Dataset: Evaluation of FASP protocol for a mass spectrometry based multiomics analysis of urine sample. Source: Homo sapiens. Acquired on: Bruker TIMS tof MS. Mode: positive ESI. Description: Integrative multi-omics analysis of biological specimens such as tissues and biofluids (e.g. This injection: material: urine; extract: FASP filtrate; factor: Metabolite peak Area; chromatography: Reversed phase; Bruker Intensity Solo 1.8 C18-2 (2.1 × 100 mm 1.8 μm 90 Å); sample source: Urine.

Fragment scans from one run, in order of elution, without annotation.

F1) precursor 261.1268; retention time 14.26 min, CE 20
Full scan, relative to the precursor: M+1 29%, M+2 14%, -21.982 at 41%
# dominant (> 50 %)
261.127
# minor (≤ 10 %)
87.988, 97.917, 127.146, 133.089, 135.069, 193.208

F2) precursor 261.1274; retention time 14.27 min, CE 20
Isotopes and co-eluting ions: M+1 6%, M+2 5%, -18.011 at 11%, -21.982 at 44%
# dominant (> 50 %)
261.129
# intermediate (10–50 %)
130.069, 160.986
# minor (≤ 10 %)
157.799, 174.830, 178.997

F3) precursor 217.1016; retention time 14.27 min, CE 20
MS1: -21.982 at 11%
# dominant (> 50 %)
159.113
# intermediate (10–50 %)
62.809, 90.434, 110.670, 122.500, 135.362, 143.964, 171.432, 189.291

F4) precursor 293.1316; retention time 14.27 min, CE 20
# dominant (> 50 %)
90.975, 61.039, 53.037, 43.992, 194.593
# intermediate (10–50 %)
45.032, 57.875, 58.177, 79.586, 107.593, 131.686, 152.102, 152.863, 164.545, 203.901, 215.137, 243.604

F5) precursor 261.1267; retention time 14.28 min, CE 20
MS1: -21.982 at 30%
# dominant (> 50 %)
261.126, 86.104, 149.136, 140.089
# intermediate (10–50 %)
165.832, 141.956
# minor (≤ 10 %)
77.959, 138.999, 180.818, 217.984

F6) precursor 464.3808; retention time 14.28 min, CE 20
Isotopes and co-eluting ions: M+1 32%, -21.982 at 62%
# dominant (> 50 %)
464.382
# intermediate (10–50 %)
435.332, 150.091, 302.163, 296.053, 72.078, 56.057, 420.037, 166.059, 301.142, 309.243, 118.919, 42.045
# minor (≤ 10 %)
49.025, 286.068, 134.876, 201.195, 202.110, 251.213, 276.246, 436.868, 459.088

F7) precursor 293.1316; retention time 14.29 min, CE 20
# dominant (> 50 %)
41.040, 248.166, 45.033
# intermediate (10–50 %)
56.964, 249.192, 123.813, 137.609
# minor (≤ 10 %)
54.259, 108.037, 109.941, 117.761, 126.769, 150.783, 180.700, 186.700, 211.384, 262.518, 265.327, 287.140

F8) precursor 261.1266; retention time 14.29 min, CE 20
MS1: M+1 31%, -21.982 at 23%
# dominant (> 50 %)
261.127
# intermediate (10–50 %)
43.057, 200.197, 70.957
# minor (≤ 10 %)
62.015, 70.039, 75.075, 118.089, 153.112, 205.142

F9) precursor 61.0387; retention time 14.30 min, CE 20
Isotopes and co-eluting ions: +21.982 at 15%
# dominant (> 50 %)
42.581, 46.746, 52.093, 55.689

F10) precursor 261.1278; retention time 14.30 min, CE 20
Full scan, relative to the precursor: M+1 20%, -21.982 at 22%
# dominant (> 50 %)
261.127
# intermediate (10–50 %)
107.082, 135.002, 190.982, 201.203, 61.038
# minor (≤ 10 %)
109.100, 246.235, 53.056, 136.887, 139.177, 174.986, 183.925, 200.184, 218.170

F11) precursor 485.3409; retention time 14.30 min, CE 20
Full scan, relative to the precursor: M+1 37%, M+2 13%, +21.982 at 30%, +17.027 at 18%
# dominant (> 50 %)
45.033, 478.316
# intermediate (10–50 %)
336.258, 162.960, 396.991, 337.246, 159.119, 247.204
# minor (≤ 10 %)
157.007, 160.841, 185.862, 195.924, 322.327, 358.219, 436.842, 471.066

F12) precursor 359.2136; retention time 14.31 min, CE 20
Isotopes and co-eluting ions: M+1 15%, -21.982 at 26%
# dominant (> 50 %)
127.098, 284.295, 359.214, 60.079
# intermediate (10–50 %)
308.924, 155.177, 163.023, 226.219, 280.968, 346.963

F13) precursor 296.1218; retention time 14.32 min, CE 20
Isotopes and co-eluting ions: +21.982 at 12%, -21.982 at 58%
# dominant (> 50 %)
95.090
# intermediate (10–50 %)
128.058, 106.060, 110.122, 115.848, 181.991, 279.284

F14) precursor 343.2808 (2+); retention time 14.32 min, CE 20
# dominant (> 50 %)
264.264, 57.070, 43.055, 43.016, 124.999, 184.071, 94.064
# intermediate (10–50 %)
98.982, 71.085, 265.263
# minor (≤ 10 %)
58.041, 59.908, 69.498, 119.349, 172.286, 181.228, 198.055, 203.619, 219.120, 244.778, 257.414, 279.597

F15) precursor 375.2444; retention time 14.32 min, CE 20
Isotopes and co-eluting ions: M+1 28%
# dominant (> 50 %)
375.246, 296.122
# intermediate (10–50 %)
251.136, 297.124, 264.230, 205.156, 196.094
# minor (≤ 10 %)
115.119, 71.903, 131.975, 230.915, 256.049, 259.066, 288.158, 288.948

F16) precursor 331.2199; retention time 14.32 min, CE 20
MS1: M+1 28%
# dominant (> 50 %)
331.218, 217.154, 77.037, 83.021, 122.003, 78.981, 315.210
# intermediate (10–50 %)
272.069, 327.124, 45.035, 47.025, 102.987, 259.314, 291.720, 307.887, 322.778

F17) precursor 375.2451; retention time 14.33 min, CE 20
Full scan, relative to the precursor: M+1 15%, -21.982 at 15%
# dominant (> 50 %)
375.245, 296.124
# intermediate (10–50 %)
45.031
# minor (≤ 10 %)
297.126, 346.155, 279.226, 211.034

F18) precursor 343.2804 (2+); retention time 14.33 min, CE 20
# dominant (> 50 %)
264.263, 184.071
# intermediate (10–50 %)
43.053, 45.032, 185.074, 41.037, 42.033, 71.084, 79.052, 236.922
# minor (≤ 10 %)
58.635, 264.404, 42.471, 76.871, 89.655, 90.802, 123.160, 135.303, 147.543, 172.996, 193.691, 196.853

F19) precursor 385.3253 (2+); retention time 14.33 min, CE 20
# dominant (> 50 %)
184.070, 217.047
# intermediate (10–50 %)
69.069, 264.267, 124.998, 307.093, 233.132, 45.033, 57.069, 60.079, 178.998, 185.074, 164.922, 289.210, 298.174, 193.191, 252.966, 263.262
# minor (≤ 10 %)
46.392, 50.621, 64.802, 101.395

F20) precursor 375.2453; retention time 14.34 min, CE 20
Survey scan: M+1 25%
# dominant (> 50 %)
375.243
# intermediate (10–50 %)
296.119
# minor (≤ 10 %)
175.138, 297.123, 211.032

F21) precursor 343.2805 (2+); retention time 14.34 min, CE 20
# dominant (> 50 %)
264.266, 124.999, 184.074
# intermediate (10–50 %)
45.032, 57.069, 82.061, 67.053, 43.017, 266.268, 55.054, 70.063, 184.886
# minor (≤ 10 %)
166.061, 265.273, 60.080, 71.085, 286.140, 83.679

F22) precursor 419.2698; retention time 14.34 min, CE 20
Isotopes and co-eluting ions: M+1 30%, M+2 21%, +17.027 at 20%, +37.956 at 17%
# dominant (> 50 %)
419.271
# intermediate (10–50 %)
55.054, 372.261, 237.106, 67.054, 337.164
# minor (≤ 10 %)
125.933, 45.917, 75.949, 115.845, 188.904, 266.747, 312.290, 375.939, 377.358

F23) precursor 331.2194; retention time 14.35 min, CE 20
# dominant (> 50 %)
266.098, 158.991, 229.069, 313.270
# intermediate (10–50 %)
90.088, 205.165, 206.211, 220.974, 280.947

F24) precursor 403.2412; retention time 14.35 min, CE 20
# dominant (> 50 %)
403.240, 184.068
# intermediate (10–50 %)
69.070, 164.917, 320.999
# minor (≤ 10 %)
64.889, 245.861, 337.935, 338.132, 354.333

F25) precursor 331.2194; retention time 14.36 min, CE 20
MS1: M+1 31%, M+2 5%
# dominant (> 50 %)
331.219, 41.038
# intermediate (10–50 %)
75.026, 256.176, 124.998
# minor (≤ 10 %)
89.950, 179.872, 205.219, 229.274, 256.784, 257.954, 260.888, 272.035, 274.326, 290.747, 323.321

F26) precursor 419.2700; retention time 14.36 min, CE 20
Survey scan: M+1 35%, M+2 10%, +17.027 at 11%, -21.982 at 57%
# dominant (> 50 %)
419.272
# intermediate (10–50 %)
170.992, 55.017, 157.045, 254.001, 199.036, 361.179
# minor (≤ 10 %)
291.069, 63.909, 144.100, 190.992, 282.049, 300.758, 323.886, 342.760, 356.341, 373.733, 391.197

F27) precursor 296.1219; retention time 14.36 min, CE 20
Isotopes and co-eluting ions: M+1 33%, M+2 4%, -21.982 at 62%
# dominant (> 50 %)
197.126
# intermediate (10–50 %)
72.873, 75.787, 76.773, 95.375, 137.694, 147.562, 185.517, 193.695, 232.379, 259.294

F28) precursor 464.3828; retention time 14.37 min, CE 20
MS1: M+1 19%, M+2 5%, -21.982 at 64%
# dominant (> 50 %)
464.383
# intermediate (10–50 %)
196.135, 435.802, 437.138, 334.169, 425.800, 387.207
# minor (≤ 10 %)
136.049, 280.190, 60.947, 177.875, 180.962, 192.799, 237.733, 257.995, 300.240, 408.275, 421.965, 424.134, 452.307

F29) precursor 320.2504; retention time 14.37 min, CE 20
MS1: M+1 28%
# dominant (> 50 %)
45.031, 45.053, 320.250
# intermediate (10–50 %)
88.056, 153.832, 192.241, 193.218, 236.856, 251.757, 261.226

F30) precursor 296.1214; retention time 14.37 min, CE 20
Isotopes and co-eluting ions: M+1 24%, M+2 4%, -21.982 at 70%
# dominant (> 50 %)
206.911, 55.055, 62.980, 233.908, 259.200
# intermediate (10–50 %)
106.003, 239.831, 254.879

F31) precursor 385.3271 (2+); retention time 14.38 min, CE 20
# dominant (> 50 %)
184.070, 41.038, 57.070, 55.054
# intermediate (10–50 %)
87.051, 224.168, 264.264, 60.080, 171.116, 368.140, 259.147, 253.191, 61.084, 400.258, 114.092, 236.230, 265.268
# minor (≤ 10 %)
41.249, 42.234, 48.471, 84.320, 96.080

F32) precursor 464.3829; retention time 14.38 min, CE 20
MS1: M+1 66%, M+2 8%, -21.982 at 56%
# dominant (> 50 %)
464.382, 184.072, 148.924, 255.991
# intermediate (10–50 %)
182.107, 304.210, 421.907, 254.831, 55.053, 217.863
# minor (≤ 10 %)
71.016, 105.917, 152.091, 196.875, 311.760, 351.799, 403.244, 424.985

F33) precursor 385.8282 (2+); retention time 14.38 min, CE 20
# dominant (> 50 %)
184.068, 246.589, 71.082
# intermediate (10–50 %)
57.072, 124.997, 108.074, 234.879, 350.802, 276.131, 185.075, 265.260, 340.355, 327.196, 185.000
# minor (≤ 10 %)
48.569, 56.779, 60.825, 97.228, 147.667, 158.305, 175.017, 212.551

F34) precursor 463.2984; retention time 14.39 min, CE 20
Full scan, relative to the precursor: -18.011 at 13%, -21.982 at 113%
# dominant (> 50 %)
463.295
# intermediate (10–50 %)
325.197, 243.118, 210.962
# minor (≤ 10 %)
452.334, 327.043, 448.162, 101.067, 144.837, 298.256, 311.671, 342.242, 362.318, 370.928

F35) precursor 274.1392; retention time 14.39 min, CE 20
# dominant (> 50 %)
44.048, 57.034, 80.947
# intermediate (10–50 %)
41.037, 117.063, 51.022, 49.491, 57.127, 59.382, 60.877, 61.304, 76.377, 81.470, 81.527, 88.907, 90.228, 112.273, 133.986, 144.240, 162.445, 185.977, 189.451

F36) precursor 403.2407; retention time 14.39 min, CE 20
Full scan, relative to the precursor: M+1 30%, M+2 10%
# dominant (> 50 %)
403.241
# intermediate (10–50 %)
184.070, 148.973, 77.036, 294.045, 265.266, 283.259
# minor (≤ 10 %)
202.181, 205.924, 211.951, 333.185, 373.709

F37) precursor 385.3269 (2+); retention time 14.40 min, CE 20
# dominant (> 50 %)
264.264, 43.053, 184.073, 57.069, 71.084
# intermediate (10–50 %)
41.040, 262.243, 185.074, 104.104, 236.235, 388.247, 414.963, 148.002, 56.049, 90.976, 267.291
# minor (≤ 10 %)
40.701, 61.070, 89.239, 98.143, 101.969, 106.591

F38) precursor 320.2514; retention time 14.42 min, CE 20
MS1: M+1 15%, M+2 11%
# dominant (> 50 %)
43.053, 268.923, 228.963
# intermediate (10–50 %)
238.989, 47.022, 192.202, 287.204, 295.223, 310.961, 315.322

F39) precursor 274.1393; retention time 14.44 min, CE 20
# dominant (> 50 %)
133.062, 71.085, 256.257, 67.050, 86.099, 123.044, 144.050, 160.052, 190.057
# intermediate (10–50 %)
71.575, 53.494, 55.156, 59.496, 61.255, 63.600, 64.341, 83.643, 87.712, 130.150, 142.469, 142.595, 168.304

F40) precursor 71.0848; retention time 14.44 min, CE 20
# dominant (> 50 %)
68.676

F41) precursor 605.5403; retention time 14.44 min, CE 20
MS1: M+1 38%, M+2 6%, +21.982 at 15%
# dominant (> 50 %)
605.538, 339.288, 183.986, 80.949, 274.092, 357.142
# intermediate (10–50 %)
47.947, 149.904, 174.932, 331.749, 338.227, 345.007, 361.242, 377.770, 392.130, 531.731, 599.111

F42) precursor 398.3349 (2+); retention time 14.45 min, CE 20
# dominant (> 50 %)
264.265, 184.071, 61.040, 57.069, 318.102
# intermediate (10–50 %)
71.085, 165.086, 67.053, 185.074, 55.053, 265.266, 85.100, 247.199, 254.241, 319.106, 239.153, 104.107, 182.021, 240.067, 278.702, 478.329, 62.981

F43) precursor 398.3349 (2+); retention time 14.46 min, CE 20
# dominant (> 50 %)
184.071
# intermediate (10–50 %)
318.103, 264.267, 262.247, 57.069
# minor (≤ 10 %)
83.021, 319.108, 45.033, 198.183, 185.075, 265.272, 81.067, 165.090, 306.105, 266.270, 263.254, 369.742, 286.137, 255.011, 69.069, 250.118, 72.087

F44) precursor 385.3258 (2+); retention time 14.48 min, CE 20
# dominant (> 50 %)
60.080, 184.074, 86.093, 110.101, 186.076, 124.997, 42.034, 387.228, 265.265, 264.268
# intermediate (10–50 %)
78.104, 304.268, 215.176, 387.213, 272.154, 125.005, 316.822, 262.248, 340.349, 236.228, 51.594, 86.222

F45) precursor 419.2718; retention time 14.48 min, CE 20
# dominant (> 50 %)
419.271
# intermediate (10–50 %)
239.053, 155.008, 267.263, 69.070, 409.330
# minor (≤ 10 %)
156.987, 122.972, 235.093, 78.033, 100.901, 124.977, 194.830, 215.111, 252.056, 301.167, 343.896

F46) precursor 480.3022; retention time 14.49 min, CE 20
# dominant (> 50 %)
339.284
# intermediate (10–50 %)
86.095, 273.057, 71.085, 435.302, 340.294, 181.974, 177.161, 338.097, 463.244, 282.178, 282.608, 274.090, 367.133, 465.307
# minor (≤ 10 %)
48.742, 54.963, 56.984, 57.785, 60.395, 65.620, 66.051

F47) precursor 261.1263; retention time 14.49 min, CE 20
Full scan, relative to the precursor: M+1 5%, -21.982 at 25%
# dominant (> 50 %)
261.126
# intermediate (10–50 %)
140.959
# minor (≤ 10 %)
56.956, 68.895, 146.174, 151.932, 208.978

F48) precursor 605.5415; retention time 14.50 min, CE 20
# dominant (> 50 %)
605.543
# intermediate (10–50 %)
69.087, 70.072, 497.983, 55.054, 144.926, 490.228, 460.807, 491.131
# minor (≤ 10 %)
421.067, 559.219, 160.878, 102.936, 165.796, 305.860, 376.753, 406.305, 446.699, 499.486, 600.620

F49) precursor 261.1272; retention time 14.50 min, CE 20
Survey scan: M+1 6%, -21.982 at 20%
# dominant (> 50 %)
261.126
# minor (≤ 10 %)
134.854, 155.916

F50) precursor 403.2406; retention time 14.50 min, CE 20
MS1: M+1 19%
# dominant (> 50 %)
403.238, 307.092, 57.067, 341.356
# intermediate (10–50 %)
296.150, 162.943, 184.071, 262.246, 387.160, 264.267, 120.077, 192.939, 194.773, 210.047, 228.998, 237.871, 281.959, 325.350, 359.654, 370.338, 396.907

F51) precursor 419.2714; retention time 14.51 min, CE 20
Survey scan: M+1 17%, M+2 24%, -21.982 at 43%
# dominant (> 50 %)
419.269
# intermediate (10–50 %)
410.301, 170.996, 293.129, 300.211, 235.058, 155.008, 243.945, 272.978, 280.023, 354.884, 316.258
# minor (≤ 10 %)
292.222, 149.991, 177.002, 139.002, 92.004, 99.985, 100.905, 166.055, 206.152, 311.272

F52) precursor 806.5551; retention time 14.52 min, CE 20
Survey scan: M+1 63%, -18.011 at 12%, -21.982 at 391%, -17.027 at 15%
# dominant (> 50 %)
806.552, 184.071, 146.979
# intermediate (10–50 %)
623.493, 804.540, 136.118, 184.128, 185.068, 604.525, 754.572, 746.467, 519.150, 780.531, 600.877, 173.091, 166.065, 625.577, 649.505, 717.198, 725.553
# minor (≤ 10 %)
86.096, 530.362

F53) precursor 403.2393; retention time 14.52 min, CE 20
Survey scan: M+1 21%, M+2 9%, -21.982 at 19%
# dominant (> 50 %)
403.239, 184.071
# intermediate (10–50 %)
401.394, 384.379, 152.980, 283.256, 154.967, 304.216, 358.302, 329.226, 264.270, 135.080, 159.036
# minor (≤ 10 %)
40.938, 51.999, 132.991, 138.818, 148.848, 225.114, 240.284, 242.100, 298.929

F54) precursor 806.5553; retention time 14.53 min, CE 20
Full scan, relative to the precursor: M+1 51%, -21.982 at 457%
# dominant (> 50 %)
806.551, 146.980
# intermediate (10–50 %)
184.072, 601.509, 626.584, 623.496, 121.100, 603.526, 625.502, 369.346, 624.560, 124.122, 624.491, 109.099, 365.358, 151.146, 166.061, 801.665, 804.544, 783.587, 671.821, 497.335

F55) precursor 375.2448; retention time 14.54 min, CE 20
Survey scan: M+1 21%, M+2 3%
# dominant (> 50 %)
375.246, 296.122
# intermediate (10–50 %)
297.126
# minor (≤ 10 %)
120.054, 127.035, 57.069, 296.170, 315.152, 249.105, 297.142, 301.044, 184.071

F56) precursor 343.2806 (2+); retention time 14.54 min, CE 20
# dominant (> 50 %)
184.071, 41.038, 43.053, 57.068, 264.263
# intermediate (10–50 %)
61.041, 289.250, 286.275, 45.032, 55.064, 185.072, 265.266, 124.998
# minor (≤ 10 %)
265.315, 52.150, 55.089, 59.700, 60.989, 65.417, 73.851, 77.038, 96.756

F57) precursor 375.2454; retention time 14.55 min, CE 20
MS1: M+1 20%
# dominant (> 50 %)
375.245, 296.121
# intermediate (10–50 %)
297.123, 211.033
# minor (≤ 10 %)
249.103, 147.076, 184.072, 172.005, 295.097, 277.072, 62.979, 172.040, 212.171

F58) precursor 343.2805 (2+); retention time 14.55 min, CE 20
# dominant (> 50 %)
184.069, 43.053, 264.266, 41.038, 58.064, 220.199
# intermediate (10–50 %)
69.068, 124.997, 265.269, 44.048, 164.919, 166.061, 45.057, 306.809, 60.080, 236.235, 345.150, 121.062, 179.082, 312.021, 57.069, 345.197

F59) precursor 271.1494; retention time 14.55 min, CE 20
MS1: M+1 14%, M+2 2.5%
# dominant (> 50 %)
41.038, 121.104, 131.048, 88.021
# intermediate (10–50 %)
187.039, 196.236, 210.143

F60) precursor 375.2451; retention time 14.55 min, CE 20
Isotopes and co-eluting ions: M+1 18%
# dominant (> 50 %)
375.247, 296.121
# intermediate (10–50 %)
297.125
# minor (≤ 10 %)
297.141, 71.082, 147.114, 312.295

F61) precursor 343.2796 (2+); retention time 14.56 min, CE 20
# dominant (> 50 %)
264.263, 184.070, 124.998, 82.064
# intermediate (10–50 %)
265.268, 61.039, 236.234, 87.099, 345.142, 41.037, 166.061, 272.121, 98.992, 106.048, 284.290, 283.267, 345.237, 269.719
# minor (≤ 10 %)
51.356, 57.068, 79.185, 105.507

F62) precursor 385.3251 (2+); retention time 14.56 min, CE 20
# dominant (> 50 %)
184.070, 264.263
# intermediate (10–50 %)
45.031, 53.037, 236.230, 57.070, 124.997, 168.066, 271.020, 185.074, 378.251, 127.014, 331.260
# minor (≤ 10 %)
265.220, 278.283, 264.291, 265.265, 41.192, 47.971, 71.175, 77.107, 77.126

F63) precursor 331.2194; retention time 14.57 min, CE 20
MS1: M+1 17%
# dominant (> 50 %)
70.027, 145.062, 51.939, 185.078
# intermediate (10–50 %)
154.860, 260.997, 287.923, 289.927
